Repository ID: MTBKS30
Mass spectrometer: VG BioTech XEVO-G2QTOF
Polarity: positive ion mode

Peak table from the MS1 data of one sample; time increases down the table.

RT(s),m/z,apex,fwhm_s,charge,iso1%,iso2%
441,223.991,1.7e2,3,-,-,-
441,230.248,3.8e2,4,-,-,-
442,91.504,1.6e2,1,-,-,-
442,616.290,1.1e2,2,-,-,-
442,251.141,1.2e2,2,-,-,-
442,90.506,3.0e2,2,-,-,-
442,131.533,1.1e2,8,-,-,-
442,130.050,1.6e2,2,-,-,-
442,186.958,1.5e2,2,-,-,-
442,157.998,1.4e2,1,-,-,-
442,140.995,1.1e2,5,-,-,-
442,169.977,1.5e2,2,-,-,-
443,169.973,1.6e2,2,-,-,-
443,253.215,1.4e2,2,-,-,-
443,141.985,1.3e2,2,-,-,-
443,186.983,1.5e2,4,-,-,-
443,182.961,1.3e2,2,-,-,-
443,635.320,2.3e2,2,-,-,-
444,527.195,1.5e2,4,-,-,-
444,182.985,1.4e2,3,-,-,-
444,634.273,1.4e2,2,-,-,-
444,128.949,1.3e2,4,-,-,-
444,158.002,2.1e2,2,-,-,-
444,181.161,1.6e2,1,-,-,-
444,185.150,1.6e2,2,-,-,-
444,102.034,1.5e2,2,-,-,-
444,355.103,1.4e2,2,-,-,-
444,171.142,1.3e2,2,-,-,-
444,171.995,1.2e2,2,-,-,-
445,186.950,1.2e2,3,-,-,-
445,153.128,2.2e2,6,-,-,-
445,224.161,1.2e2,2,-,-,-
445,163.036,2.4e2,6,-,-,-
445,648.220,2.0e2,5,-,-,-
445,111.516,1.2e2,3,-,-,-
446,184.986,3.6e2,5,-,-,-
446,527.183,1.8e2,3,-,-,-
446,110.021,3.7e2,3,-,-,-
446,167.016,1.7e2,2,-,-,-
447,90.503,2.5e2,5,-,-,-
447,295.228,2.4e2,3,-,-,-
447,147.928,1.9e2,3,-,-,-
447,251.194,1.6e2,5,-,-,-
447,171.146,1.2e2,4,-,-,-
447,449.226,2.9e2,3,-,-,-
447,449.244,1.9e2,5,-,-,-
448,186.956,1.4e2,3,-,-,-
450,90.505,3.7e2,6,-,-,-
450,512.302,1.7e2,3,-,-,-
450,158.985,1.6e2,4,-,-,-
450,181.158,1.5e2,5,-,-,-
450,110.018,2.6e2,4,-,-,-
450,158.004,1.6e2,4,-,-,-
450,195.993,1.2e2,4,-,-,-
450,158.966,2.3e2,3,-,-,-
450,154.986,1.2e2,2,-,-,-
451,188.958,1.6e2,2,-,-,-
451,425.135,1.5e2,3,-,-,-
451,197.154,1.4e2,6,-,-,-
451,149.930,1.3e2,2,-,-,-
451,139.988,2.9e2,15,-,-,-
451,199.167,1.7e2,6,-,-,-
451,130.964,2.0e2,5,-,-,-
451,151.037,1.4e2,1,-,-,-
451,165.981,1.3e2,2,-,-,-
451,131.532,1.3e2,2,-,-,-
452,112.519,2.0e2,2,-,-,-
452,186.980,1.9e2,6,-,-,-
452,281.241,1.2e2,2,-,-,-
452,184.986,4.4e2,3,-,-,-
452,153.126,2.5e2,1,-,-,-
452,141.985,1.8e2,1,-,-,-
452,139.985,2.6e2,4,-,-,-
452,648.200,1.7e2,1,-,-,-
453,251.200,2.0e2,3,-,-,-
453,224.164,1.3e2,3,-,-,-
453,90.509,2.0e2,3,-,-,-
454,130.048,2.1e2,2,-,-,-
454,188.955,1.5e2,2,-,-,-
454,295.223,1.5e2,4,-,-,-
454,94.045,1.3e2,2,-,-,-
454,141.978,1.3e2,2,-,-,-
454,111.520,2.9e2,4,-,-,-
454,153.128,2.1e2,5,-,-,-
454,158.004,1.4e2,4,-,-,-
454,128.950,1.2e2,4,-,-,-
455,110.019,3.3e2,2,-,-,-
455,147.931,2.2e2,4,-,-,-
455,223.990,1.5e2,2,-,-,-
455,140.994,1.4e2,1,-,-,-
455,156.991,1.7e2,3,-,-,-
455,91.504,1.1e2,1,-,-,-
456,269.209,1.6e2,2,-,-,-
456,113.016,2.5e2,5,-,-,-
456,187.125,1.6e2,2,-,-,-
456,130.007,1.5e2,1,-,-,-
456,169.976,1.3e2,3,-,-,-
456,648.190,1.2e2,2,-,-,-
456,171.152,1.2e2,2,-,-,-
456,112.520,1.4e2,2,-,-,-
456,102.034,1.4e2,2,-,-,-
457,186.984,1.7e2,2,-,-,-
457,186.955,1.5e2,4,-,-,-
457,223.982,1.7e2,1,-,-,-
457,354.087,1.2e2,2,-,-,-
457,449.108,1.2e2,10,-,-,-
457,130.965,1.7e2,4,-,-,-
457,223.987,2.3e2,2,-,-,-
458,186.978,2.4e2,2,-,-,-
458,251.202,1.8e2,4,-,-,-
459,167.139,1.4e2,2,-,-,-
460,158.961,4.1e2,4,-,-,-
460,163.039,3.3e2,3,-,-,-
460,90.508,1.9e2,11,-,-,-
460,195.997,1.4e2,5,-,-,-
460,171.146,1.3e2,7,-,-,-
460,102.033,1.3e2,7,-,-,-
461,113.019,1.4e2,5,-,-,-
461,324.090,4.3e2,3,-,-,-
461,328.623,1.7e2,5,-,-,-
462,552.215,4.4e2,5,-,-,-
462,1049.849,3.9e2,3,2,113,-
462,305.571,3.9e2,5,-,-,-
462,556.253,3.8e2,4,-,-,-
462,308.119,3.7e2,5,-,-,-
462,1039.412,2.7e2,5,-,-,-
462,327.089,2.6e2,4,-,-,-
462,1024.412,2.2e2,5,-,-,-
462,1075.307,1.9e2,4,-,-,-
462,533.181,1.8e2,5,-,-,-
462,1049.339,1.7e2,4,-,-,-
462,303.568,1.3e2,5,-,-,-
463,305.077,3.3e2,5,-,-,-
463,308.618,2.9e2,5,-,-,-
463,346.104,2.5e2,3,-,-,-
463,559.664,2.0e2,5,-,-,-
463,580.187,1.8e2,4,-,-,-
463,539.160,1.7e2,7,-,-,-
463,303.581,1.7e2,6,-,-,-
463,610.145,1.3e2,6,-,-,-
464,326.583,2.7e2,3,-,-,-
464,1038.435,2.0e2,5,-,-,-
464,529.238,1.7e2,7,-,-,-
465,160.099,1.3e2,7,-,-,-
465,184.987,3.8e2,6,-,-,-
465,648.198,1.3e2,8,-,-,-
465,197.154,1.2e2,12,-,-,-
466,110.020,3.4e2,6,-,-,-
466,90.502,1.7e2,5,-,-,-
466,148.061,1.4e2,9,-,-,-
466,130.965,1.3e2,3,-,-,-
466,213.185,1.2e2,3,-,-,-
467,251.202,2.2e2,5,-,-,-
467,165.981,1.6e2,5,-,-,-
468,269.210,2.1e2,8,-,-,-
468,186.982,1.6e2,5,-,-,-
469,142.119,1.5e2,4,-,-,-
469,128.951,1.6e2,2,-,-,-
469,186.959,1.5e2,4,-,-,-
470,111.523,1.8e2,11,-,-,-
470,156.990,1.3e2,9,-,-,-
470,307.169,1.1e2,4,-,-,-
470,169.981,1.6e2,5,-,-,-
470,225.194,1.2e2,1,-,-,-
470,190.958,1.2e2,2,-,-,-
470,147.932,2.2e2,1,-,-,-
470,141.984,1.8e2,7,-,-,-
470,188.958,1.4e2,2,-,-,-
470,110.522,1.3e2,3,-,-,-
470,182.961,1.1e2,5,-,-,-
471,110.018,2.4e2,3,-,-,-
471,130.052,1.8e2,2,-,-,-
471,112.519,2.4e2,2,-,-,-
471,190.954,1.3e2,3,-,-,-
471,185.151,1.2e2,2,-,-,-
471,102.033,1.3e2,3,-,-,-
471,139.985,2.2e2,3,-,-,-
471,318.293,1.1e2,2,-,-,-
472,223.986,1.3e2,2,-,-,-
472,181.157,2.2e2,2,-,-,-
472,91.505,1.5e2,2,-,-,-
472,295.220,1.5e2,2,-,-,-
472,186.983,1.4e2,3,-,-,-
472,94.045,1.7e2,1,-,-,-
473,223.992,1.3e2,2,-,-,-
473,158.961,4.6e2,5,-,-,-
473,158.001,2.0e2,6,-,-,-
473,213.184,1.8e2,2,-,-,-
473,449.106,1.4e2,4,-,-,-
473,165.982,1.4e2,3,-,-,-
474,295.225,2.2e2,2,-,-,-
474,111.521,3.5e2,1,-,-,-
474,213.189,1.5e2,2,-,-,-
474,90.507,3.2e2,3,-,-,-
474,149.930,1.8e2,3,-,-,-
474,223.988,1.7e2,1,-,-,-
475,186.979,2.2e2,1,-,-,-
475,224.162,1.5e2,4,-,-,-
475,355.099,1.3e2,4,-,-,-
475,102.031,1.3e2,1,-,-,-
475,184.984,4.0e2,5,-,-,-
475,251.201,2.0e2,3,-,-,-
475,269.211,1.9e2,6,-,-,-
475,131.535,1.2e2,1,-,-,-
475,148.060,1.5e2,5,-,-,-
475,153.126,1.8e2,4,-,-,-
475,94.046,1.5e2,1,-,-,-
476,163.039,4.8e2,4,-,-,-
476,511.203,2.4e2,3,-,-,-
476,111.524,2.3e2,4,-,-,-
476,251.137,1.4e2,5,-,-,-
476,158.987,1.2e2,2,-,-,-
477,113.017,2.0e2,4,-,-,-
477,140.995,1.5e2,3,-,-,-
477,355.108,1.3e2,1,-,-,-
478,169.976,1.7e2,7,-,-,-
479,281.246,3.0e2,4,-,-,-
479,158.964,2.8e2,3,-,-,-
479,223.987,1.9e2,4,-,-,-
479,102.033,1.3e2,3,-,-,-
479,91.503,1.8e2,3,-,-,-
479,141.982,1.4e2,3,-,-,-
479,449.105,1.6e2,2,-,-,-
479,131.535,1.5e2,4,-,-,-
479,89.508,1.4e2,1,-,-,-
479,279.236,1.4e2,3,-,-,-
479,225.194,1.3e2,1,-,-,-
480,139.989,3.8e2,6,-,-,-
480,199.171,1.2e2,3,-,-,-
480,148.061,1.8e2,2,-,-,-
480,163.148,1.7e2,2,-,-,-
481,213.187,1.6e2,8,-,-,-
481,147.932,1.5e2,6,-,-,-
481,111.521,4.0e2,6,-,-,-
481,186.979,1.7e2,3,-,-,-
481,130.053,1.6e2,2,-,-,-
481,143.960,1.2e2,1,-,-,-
481,295.230,1.2e2,1,-,-,-
481,281.253,4.7e2,2,-,-,-
481,527.192,1.1e2,3,-,-,-
481,511.196,2.9e2,1,-,-,-
481,151.034,1.2e2,1,-,-,-
481,139.985,3.6e2,3,-,-,-
481,355.102,1.2e2,4,-,-,-
481,186.958,1.2e2,6,-,-,-
482,648.210,1.9e2,1,-,-,-
482,90.509,1.6e2,2,-,-,-
482,176.090,1.1e2,1,-,-,-
482,227.205,1.4e2,1,-,-,-
483,195.996,1.6e2,3,-,-,-
483,648.221,2.4e2,1,-,-,-
483,186.983,2.0e2,2,-,-,-
483,171.147,1.2e2,1,-,-,-
483,184.083,1.2e2,2,-,-,-
483,163.038,3.0e2,6,-,-,-
483,130.966,2.0e2,5,-,-,-
483,279.233,2.0e2,2,-,-,-
484,281.248,4.4e2,2,-,-,-
484,186.979,1.8e2,1,-,-,-
484,91.503,1.7e2,2,-,-,-
484,141.985,1.5e2,2,-,-,-
484,111.517,1.6e2,2,-,-,-
484,511.206,1.3e2,4,-,-,-
485,129.127,3.2e2,2,-,-,-
485,281.253,2.8e2,2,-,-,-
485,295.230,1.3e2,3,-,-,-
485,184.986,4.7e2,7,-,-,-
485,131.533,1.5e2,3,-,-,-
485,171.991,1.3e2,1,-,-,-
485,547.204,2.2e2,2,-,-,-
485,269.213,1.3e2,2,-,-,-
485,355.109,1.2e2,2,-,-,-
486,224.164,2.1e2,4,-,-,-
486,113.016,1.8e2,2,-,-,-
486,279.229,1.5e2,4,-,-,-
486,160.095,1.2e2,2,-,-,-
486,431.220,3.0e2,3,-,-,-
486,139.989,2.9e2,2,-,-,-
486,182.962,1.8e2,2,-,-,-
486,199.167,1.6e2,1,-,-,-
486,186.957,1.4e2,1,-,-,-
486,130.051,2.1e2,1,-,-,-
486,491.246,1.8e2,4,-,-,-
486,81.519,1.1e2,2,-,-,-
486,293.214,2.1e2,1,-,-,-
486,147.931,2.0e2,3,-,-,-
486,184.083,1.3e2,1,-,-,-
487,223.993,1.8e2,3,-,-,-
487,171.148,1.5e2,4,-,-,-
487,209.186,1.3e2,3,-,-,-
487,158.985,1.2e2,3,-,-,-
489,111.521,3.7e2,5,-,-,-
489,130.965,1.6e2,4,-,-,-
489,94.044,1.1e2,6,-,-,-
489,141.982,1.9e2,3,-,-,-
489,648.209,1.3e2,3,-,-,-
489,158.961,3.7e2,11,-,-,-
489,163.040,2.3e2,3,-,-,-
489,91.505,1.9e2,2,-,-,-
489,148.061,1.9e2,1,-,-,-
489,140.994,1.5e2,3,-,-,-
489,112.521,1.5e2,6,-,-,-
489,185.151,1.3e2,2,-,-,-
489,149.929,1.3e2,6,-,-,-
489,251.143,1.3e2,2,-,-,-
490,114.016,1.3e2,1,-,-,-
490,90.506,3.3e2,6,-,-,-
490,153.122,1.4e2,2,-,-,-
490,182.958,1.4e2,2,-,-,-
490,113.018,2.0e2,5,-,-,-
490,91.500,1.1e2,1,-,-,-
490,251.207,1.8e2,2,-,-,-
491,190.959,2.0e2,2,-,-,-
491,188.960,1.5e2,5,-,-,-
491,158.963,3.0e2,1,-,-,-
491,110.020,2.8e2,2,-,-,-
491,131.533,2.0e2,1,-,-,-
491,223.985,1.4e2,2,-,-,-
491,281.249,3.3e2,6,-,-,-
491,279.229,2.1e2,3,-,-,-
491,449.109,1.6e2,3,-,-,-
492,297.242,1.6e2,2,-,-,-
492,147.934,1.4e2,7,-,-,-
492,195.992,1.4e2,3,-,-,-
492,269.217,1.1e2,2,-,-,-
493,112.518,2.0e2,2,-,-,-
493,130.966,1.4e2,2,-,-,-
493,148.060,1.4e2,3,-,-,-
493,225.185,1.1e2,4,-,-,-
493,114.019,1.1e2,3,-,-,-
493,186.983,2.3e2,3,-,-,-
493,213.187,1.5e2,2,-,-,-
493,190.959,1.5e2,7,-,-,-
493,102.032,1.2e2,2,-,-,-
493,149.933,1.2e2,3,-,-,-
493,142.124,1.2e2,4,-,-,-
494,153.128,1.8e2,5,-,-,-
494,131.534,1.9e2,2,-,-,-
494,186.980,1.7e2,2,-,-,-
494,355.106,1.2e2,4,-,-,-
494,279.230,1.8e2,2,-,-,-
495,176.096,1.3e2,2,-,-,-
495,281.247,3.2e2,2,-,-,-
495,297.234,1.7e2,2,-,-,-
495,151.037,1.3e2,3,-,-,-
495,295.227,1.8e2,4,-,-,-
495,165.986,1.3e2,1,-,-,-
496,158.004,1.4e2,5,-,-,-
496,223.980,1.2e2,1,-,-,-
496,199.174,1.9e2,1,-,-,-
496,128.949,1.2e2,4,-,-,-
496,158.963,3.3e2,6,-,-,-
496,281.250,3.0e2,3,-,-,-
496,113.016,2.6e2,1,-,-,-
496,148.060,1.6e2,2,-,-,-
497,163.039,4.4e2,4,-,-,-
497,295.231,1.8e2,1,-,-,-
497,111.118,2.5e2,3,-,-,-
497,269.212,1.9e2,3,-,-,-
497,188.956,1.6e2,3,-,-,-
497,153.128,1.5e2,3,-,-,-
498,130.048,1.6e2,3,-,-,-
499,449.108,2.1e2,2,-,-,-
499,239.201,1.6e2,3,-,-,-
499,94.044,1.5e2,3,-,-,-
499,90.503,2.8e2,2,-,-,-
499,110.019,2.3e2,6,-,-,-
499,91.503,2.0e2,5,-,-,-
499,147.932,1.5e2,2,-,-,-
500,279.233,3.6e2,7,-,-,-
500,112.518,2.8e2,6,-,-,-
500,295.223,1.7e2,4,-,-,-
500,131.535,1.3e2,2,-,-,-
500,251.204,1.8e2,4,-,-,-
501,648.228,1.2e2,4,-,-,-
501,111.519,2.3e2,3,-,-,-
501,158.958,2.3e2,2,-,-,-
501,163.043,2.4e2,3,-,-,-
501,188.956,1.8e2,3,-,-,-
501,227.202,2.5e2,2,-,-,-
501,141.983,1.9e2,3,-,-,-
501,147.930,1.2e2,3,-,-,-
502,199.169,1.8e2,5,-,-,-
502,90.507,4.0e2,4,-,-,-
502,279.229,2.8e2,2,-,-,-
502,371.326,1.7e2,5,-,-,-
502,130.968,1.5e2,2,-,-,-
502,251.201,1.3e2,2,-,-,-
502,648.219,1.3e2,3,-,-,-
502,139.987,4.1e2,9,-,-,-
502,163.038,3.1e2,4,-,-,-
502,142.120,1.4e2,2,-,-,-
503,182.964,1.7e2,1,-,-,-
503,110.021,2.1e2,1,-,-,-
503,94.044,1.4e2,1,-,-,-
503,353.275,1.9e2,4,-,-,-
503,140.995,1.8e2,6,-,-,-
504,367.153,1.6e2,1,-,-,-
504,353.257,1.6e2,2,-,-,-
504,158.962,3.7e2,5,-,-,-
